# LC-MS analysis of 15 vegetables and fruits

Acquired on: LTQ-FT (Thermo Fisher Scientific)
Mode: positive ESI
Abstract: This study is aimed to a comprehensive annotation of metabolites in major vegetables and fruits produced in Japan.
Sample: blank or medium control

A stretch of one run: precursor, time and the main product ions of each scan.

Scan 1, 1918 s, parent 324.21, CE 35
>25%:
268.08, 269.11
<5%:
213.16, 279.96, 283.49, 307.13, 308.30

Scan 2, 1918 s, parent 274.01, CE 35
>25%:
134.93, 148.95, 162.99, 174.98, 177.35, 189.10, 190.54, 203.20, 211.05, 217.25, 231.04, 233.01, 245.11, 255.31, 256.12
5-25%:
80.91, 92.96, 95.06, 120.97, 122.90, 133.00, 150.03, 158.98, 160.93, 167.01, 173.99, 179.26, 191.16, 199.14, 201.07, 210.40, 218.20, 220.01, 232.21, 258.14, 273.80

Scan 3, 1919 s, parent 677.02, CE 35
>25%:
639.10, 646.17, 654.56, 659.81
5-25%:
353.23, 369.36, 476.27, 520.73, 537.30, 605.78, 616.37, 630.98, 635.27, 652.20

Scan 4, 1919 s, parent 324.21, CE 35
>25%:
268.08, 269.20
<5%:
212.10, 212.97, 307.17

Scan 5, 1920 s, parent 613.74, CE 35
>25%:
194.05, 306.26, 307.42, 308.36, 309.66, 315.31, 333.36, 356.03, 411.31, 423.28, 455.13, 516.96, 527.24, 572.43, 578.44, 614.06
5-25%:
177.18, 221.23, 350.49, 353.24, 397.22, 415.09, 427.22, 438.90, 512.90, 594.60, 595.31, 596.82, 605.50, 607.79

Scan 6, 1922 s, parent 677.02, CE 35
>25%:
308.28, 630.73, 641.82, 658.86, 676.75
5-25%:
423.12, 550.79, 611.94, 648.61

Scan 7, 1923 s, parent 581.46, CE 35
>25%:
493.36, 563.00, 564.07
5-25%:
240.96, 270.72, 296.94, 329.06, 395.26, 421.13, 452.64, 456.05, 469.39, 519.84, 534.70, 535.53, 548.87
<5%:
413.67

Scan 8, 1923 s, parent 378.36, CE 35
>25%:
333.07
5-25%:
116.90, 307.46, 336.84, 359.72, 360.79
<5%:
144.80, 216.36, 237.20, 256.95, 282.11, 297.18, 321.22, 326.91, 335.31

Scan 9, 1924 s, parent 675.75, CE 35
>25%:
607.24, 657.55
5-25%:
235.12, 476.78, 499.09, 574.93, 616.62, 629.97, 637.89, 667.16

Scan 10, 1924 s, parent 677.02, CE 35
>25%:
307.43, 311.54, 407.39, 412.44, 591.20, 605.99, 613.92, 617.64, 659.18, 660.53, 676.67
5-25%:
616.08

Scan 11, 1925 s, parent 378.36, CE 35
>25%:
333.11
5-25%:
192.96, 336.97, 359.98, 361.06, 364.62
<5%:
271.04, 297.19, 307.20, 307.94, 363.11

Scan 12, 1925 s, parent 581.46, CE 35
>25%:
323.37, 365.29, 536.37, 556.85, 562.27, 563.19, 564.20
5-25%:
190.87, 251.02, 263.01, 279.40, 337.05, 356.55, 371.27, 409.36, 424.27, 456.73, 535.27, 539.53, 540.21, 546.48, 549.98, 581.44

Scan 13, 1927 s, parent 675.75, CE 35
>25%:
407.33, 424.25, 630.22, 639.80, 651.16, 657.78
5-25%:
335.29, 353.07, 367.11, 583.79, 616.63, 658.44

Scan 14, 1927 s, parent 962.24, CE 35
>25%:
646.91, 926.43, 944.92

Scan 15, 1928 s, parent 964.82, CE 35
>25%:
595.76, 828.71, 928.37

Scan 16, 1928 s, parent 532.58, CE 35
>25%:
282.31, 515.07
5-25%:
280.36, 416.19, 424.56, 457.46, 480.73, 487.24, 496.03, 513.99, 532.80
<5%:
327.06, 365.16, 404.94, 433.30, 442.25, 478.50, 491.19, 500.91, 507.65, 512.27

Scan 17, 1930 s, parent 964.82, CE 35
>25%:
946.37, 947.13, 965.20

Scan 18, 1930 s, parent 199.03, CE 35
>25%:
68.83, 82.94, 92.90, 94.95, 96.96, 106.85, 111.04, 121.05, 157.84, 181.04
5-25%:
66.88, 70.89, 71.99, 78.84, 80.25, 80.96, 82.03, 83.81, 84.89, 85.93, 94.01, 97.93, 99.82, 108.05, 108.93, 110.20, 115.00, 122.02, 125.00, 127.90, 135.08, 139.10, 143.10, 163.11, 171.08, 180.38

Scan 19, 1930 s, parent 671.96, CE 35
>25%:
411.00, 455.34, 566.56, 584.20, 602.46, 625.72, 636.69, 642.70
5-25%:
262.75, 309.15, 415.03, 418.81, 513.27

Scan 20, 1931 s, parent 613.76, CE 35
>25%:
307.30, 308.41, 333.79, 349.24, 356.25, 415.43, 455.16, 509.90, 567.84, 569.31, 572.63, 595.18
5-25%:
245.33, 263.84, 273.27, 313.10, 314.61, 330.07, 397.43, 470.26, 495.74, 510.73, 515.62, 547.51, 570.23, 575.54, 593.63, 595.86, 597.49

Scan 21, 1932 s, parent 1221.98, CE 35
>25%:
978.02, 989.92, 1089.99, 1090.98, 1221.89
5-25%:
678.10, 766.00, 767.18, 778.10, 857.72, 865.83, 878.04, 890.00, 891.07, 991.04
<5%:
541.89, 642.11, 653.95, 665.99, 757.78, 758.93, 768.00, 866.88, 879.09, 886.93, 958.01, 970.81, 978.74, 979.61, 1069.94

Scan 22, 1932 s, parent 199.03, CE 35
>25%:
68.90, 80.95, 82.90, 92.97, 94.92, 96.87, 106.89, 110.98, 120.95, 128.00, 157.84, 180.94
5-25%:
66.80, 70.76, 71.90, 73.93, 78.92, 81.96, 83.82, 84.80, 85.97, 96.07, 97.89, 99.94, 108.94, 110.15, 113.89, 122.04, 124.02, 124.92, 139.21, 143.05, 156.99, 163.06, 171.10, 180.10

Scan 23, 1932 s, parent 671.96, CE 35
>25%:
625.33, 655.06
5-25%:
242.02, 335.51, 406.37, 455.21, 525.51, 549.11, 572.55, 585.36, 626.46, 633.87, 634.62, 644.89, 653.88
<5%:
267.17, 271.69, 281.09, 630.58

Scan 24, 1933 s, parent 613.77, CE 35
>25%:
200.92, 305.94, 307.73, 321.10, 349.25, 357.07, 455.36, 473.39, 482.65, 525.54, 552.09, 570.76, 575.73, 576.87, 596.07, 604.45
5-25%:
177.19, 265.29, 291.29, 308.52, 397.14, 429.22, 572.94, 577.59, 590.66

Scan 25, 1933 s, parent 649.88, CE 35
>25%:
545.20, 552.75, 631.40
5-25%:
313.42, 366.36, 367.05, 451.66, 533.60, 547.31, 578.76, 591.56, 619.39, 624.20, 625.25, 628.83, 649.83

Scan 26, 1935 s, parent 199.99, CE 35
>25%:
158.81
5-25%:
181.83

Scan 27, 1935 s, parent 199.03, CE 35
>25%:
69.00, 80.96, 82.94, 92.95, 94.99, 96.92, 99.94, 106.94, 110.98, 120.89, 157.81, 181.09
5-25%:
66.91, 68.01, 69.75, 71.85, 78.83, 81.88, 84.08, 85.86, 97.88, 108.08, 108.93, 113.95, 121.90, 123.08, 124.05, 125.08, 128.02, 129.10, 138.01, 139.11, 142.07, 163.14, 171.08, 180.24

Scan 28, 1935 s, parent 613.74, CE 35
>25%:
307.09, 308.18, 349.51, 415.47, 455.21, 540.94, 567.59, 595.57
5-25%:
174.81, 193.19, 220.82, 223.05, 263.37, 281.16, 283.22, 286.43, 305.53, 336.90, 411.48, 546.73, 568.36, 570.42, 585.25, 594.92, 596.32, 597.25

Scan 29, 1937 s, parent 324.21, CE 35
>25%:
268.13
<5%:
212.02

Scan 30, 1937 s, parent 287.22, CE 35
>25%:
269.13
5-25%:
109.06, 110.82, 149.09, 159.03, 163.06, 164.92, 174.96, 177.09, 188.96, 191.13, 198.77, 205.14, 211.03, 225.00, 245.78, 258.97, 263.90, 266.81, 270.00
<5%:
94.84, 100.67, 118.91, 123.22, 124.94, 135.16, 142.99, 147.04, 151.02, 153.07, 173.12, 222.93, 230.89, 243.05, 251.14, 277.05
